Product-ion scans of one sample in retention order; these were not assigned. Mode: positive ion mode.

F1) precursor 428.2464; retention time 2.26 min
peaks <- data.frame(mass_to_charge = c(244.1190, 147.0614, 130.0356, 86.0782, 84.0618, 245.1227, 129.0863, 157.1184, 114.0504, 110.0530, 198.1112, 345.1384, 86.0401, 227.0920, 148.0658, 131.0346),
  RelativeIntensity = c(1000, 631, 193, 164, 141, 121, 114, 112, 94, 70, 56, 55, 48, 48, 45, 40))

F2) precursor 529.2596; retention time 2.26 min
peaks <- data.frame(mass_to_charge = c(187.0947, 244.1201, 127.0707, 155.0649, 129.0853, 86.0751, 84.0607, 227.0908, 199.0961, 86.0396, 173.1114, 159.0657, 187.0582, 169.0853, 343.1555, 343.1915, 301.1483, 141.0511, 393.7399, 156.0710, 234.0872, 171.0610, 226.1055, 130.0320, 377.1927, 441.1765, 183.1015, 246.0987, 285.1195, 198.1097, 110.0530, 171.0981, 484.6682, 282.1144, 167.0794, 186.1112),
  RelativeIntensity = c(1000, 611, 511, 492, 447, 246, 219, 175, 155, 154, 139, 136, 134, 132, 130, 126, 124, 118, 116, 111, 111, 108, 108, 107, 106, 103, 102, 100, 100, 98, 96, 96, 96, 95, 94, 94))

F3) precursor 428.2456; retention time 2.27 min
peaks <- data.frame(mass_to_charge = c(244.1194, 147.0613, 86.0775, 130.0339, 245.1233, 157.1191, 227.0919, 129.0866, 110.0534),
  RelativeIntensity = c(1000, 488, 135, 128, 122, 99, 94, 45, 43))

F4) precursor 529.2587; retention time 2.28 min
peaks <- data.frame(mass_to_charge = c(187.0954, 155.0676, 129.0864, 244.1191, 86.0423, 84.0616, 110.0524, 143.0671, 187.0625, 159.0638, 169.0808, 127.0718, 198.1063, 226.1052, 136.0639, 171.0611, 467.2628, 172.0938, 185.0786, 201.1141, 310.1411, 326.2076, 332.1562, 354.1733, 116.0539, 188.0962, 120.0642, 86.0767, 115.0690, 99.0368, 240.1275, 152.0494, 168.0677, 309.1541, 102.0376, 258.1268),
  RelativeIntensity = c(1000, 840, 709, 611, 541, 520, 493, 393, 382, 259, 252, 245, 225, 211, 208, 199, 192, 188, 178, 174, 164, 158, 158, 158, 150, 150, 148, 144, 136, 134, 132, 130, 130, 129, 127, 121))

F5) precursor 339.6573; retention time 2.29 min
peaks <- data.frame(mass_to_charge = c(120.0646, 177.0884, 110.0540, 86.0410, 129.0865, 266.1142, 171.0619, 175.1057, 244.1190, 158.0771, 323.1396, 84.0610, 147.0590, 244.1523, 155.0747, 115.0701, 305.1257, 249.0904, 86.0779, 304.1523, 226.1040, 130.0348, 143.0677, 136.0601, 300.1094, 112.0680, 116.0527, 187.0570, 103.0364, 186.0721, 147.0998, 121.0660, 182.0713, 326.1379, 267.1243, 231.1078),
  RelativeIntensity = c(1000, 679, 463, 455, 313, 236, 216, 216, 209, 168, 168, 160, 158, 146, 129, 129, 129, 116, 103, 91, 91, 90, 89, 87, 85, 85, 81, 78, 78, 76, 74, 72, 72, 69, 68, 66))

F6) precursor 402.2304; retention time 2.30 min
peaks <- data.frame(mass_to_charge = c(133.0453, 129.0866, 86.0767, 171.0989, 110.0544, 84.0613, 84.0240, 143.1023, 127.0694, 141.0509, 157.0834, 102.0359, 130.0691, 158.0779, 215.0940, 212.0952, 86.0405, 120.0631, 232.1155, 173.1145, 289.1418, 171.0657, 268.1190, 155.0699, 197.0865, 244.1150, 183.1371, 87.0380, 139.0722, 402.2300, 112.0690, 172.0982, 87.0801, 187.0907, 122.0488, 213.0756),
  RelativeIntensity = c(1000, 655, 638, 567, 361, 306, 238, 178, 177, 173, 167, 154, 123, 123, 110, 107, 100, 100, 99, 99, 97, 95, 87, 84, 84, 81, 76, 76, 74, 69, 68, 61, 61, 61, 57, 56))

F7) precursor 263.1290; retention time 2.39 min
peaks <- data.frame(mass_to_charge = c(86.0769, 84.0614, 120.0644, 129.0861, 147.0974, 244.1565, 110.0534, 130.0704, 157.1204, 91.0361, 84.0255, 175.0726, 136.0595, 166.0717, 175.1036, 130.0899, 183.1369, 203.0665, 98.0400, 82.0455, 263.1312, 112.0729, 159.0738, 133.0167, 143.1021, 226.1427, 85.0629, 147.0738, 156.0666, 130.0488, 124.0704, 141.0842, 130.0298, 132.0654, 96.0266, 125.0535),
  RelativeIntensity = c(1000, 542, 428, 364, 253, 215, 213, 176, 144, 124, 116, 109, 98, 86, 86, 85, 83, 77, 75, 74, 72, 69, 66, 65, 65, 65, 62, 62, 60, 58, 55, 55, 52, 52, 46, 44))

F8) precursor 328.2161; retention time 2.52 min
peaks <- data.frame(mass_to_charge = c(229.1440, 86.0767, 169.1209, 136.0603, 183.1363, 116.0535, 215.1273, 230.1477, 185.1521, 244.1556, 120.0633, 197.1160, 129.0871, 147.0988, 91.0353, 84.0605),
  RelativeIntensity = c(1000, 286, 234, 179, 129, 118, 103, 97, 89, 72, 59, 50, 48, 42, 42, 40))

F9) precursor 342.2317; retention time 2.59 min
peaks <- data.frame(mass_to_charge = c(229.1442, 86.0770, 215.1279, 243.1244, 183.1362, 230.1462, 211.1330),
  RelativeIntensity = c(1000, 375, 198, 173, 136, 109, 45))

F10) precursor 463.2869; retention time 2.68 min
peaks <- data.frame(mass_to_charge = c(229.1430, 226.1083, 86.0775, 129.0864, 339.1964, 157.0827, 230.1459, 118.0684, 198.1093, 231.1582, 205.0877, 183.1342, 84.0250, 115.0677, 453.2752, 84.0607, 201.1110, 110.0546, 197.1187, 461.2683, 342.2437, 120.0631, 102.0363, 169.1191, 251.1357, 223.1445, 263.1364, 436.2520, 136.0591, 454.2816, 243.1281, 228.1630, 348.1925, 361.1866, 215.1264, 101.0527),
  RelativeIntensity = c(1000, 810, 730, 473, 439, 243, 236, 236, 220, 220, 218, 195, 168, 168, 164, 150, 136, 135, 129, 127, 126, 125, 122, 122, 118, 114, 111, 111, 110, 110, 97, 94, 90, 89, 86, 84))

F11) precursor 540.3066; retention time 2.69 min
peaks <- data.frame(mass_to_charge = c(215.1276, 200.1275, 86.0777, 537.3041, 228.1243, 183.0998, 409.2402, 155.1039, 308.1911, 216.1305, 316.1794, 391.2304, 201.1301, 141.0877, 426.2677, 211.1319, 440.2457, 195.1013, 325.1759, 183.1371, 519.2906, 230.1017, 229.1402, 502.2535, 454.2276, 169.1183, 84.0250),
  RelativeIntensity = c(1000, 762, 215, 185, 158, 152, 134, 125, 114, 113, 94, 86, 81, 75, 70, 61, 52, 50, 48, 47, 46, 46, 44, 43, 41, 41, 40))

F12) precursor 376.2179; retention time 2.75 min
peaks <- data.frame(mass_to_charge = c(229.1440, 120.0643, 86.0771, 183.1366, 217.1248, 230.1449, 185.1521, 121.0666, 245.1219, 98.0429, 188.0593, 233.1520),
  RelativeIntensity = c(1000, 857, 321, 157, 129, 83, 76, 70, 62, 55, 52, 46))

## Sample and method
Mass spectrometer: maXis
Study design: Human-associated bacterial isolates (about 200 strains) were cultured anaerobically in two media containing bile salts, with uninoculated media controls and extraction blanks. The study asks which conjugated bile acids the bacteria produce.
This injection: medium: reinforced clostridial medium with bile salts; run type: medium control; method: polar C18 reverse phase, positive ESI, maXis Q-ToF; time: 72 h anaerobic incubation; strain: Peptostreptococcus sp. CC14N; extract: methanol
Data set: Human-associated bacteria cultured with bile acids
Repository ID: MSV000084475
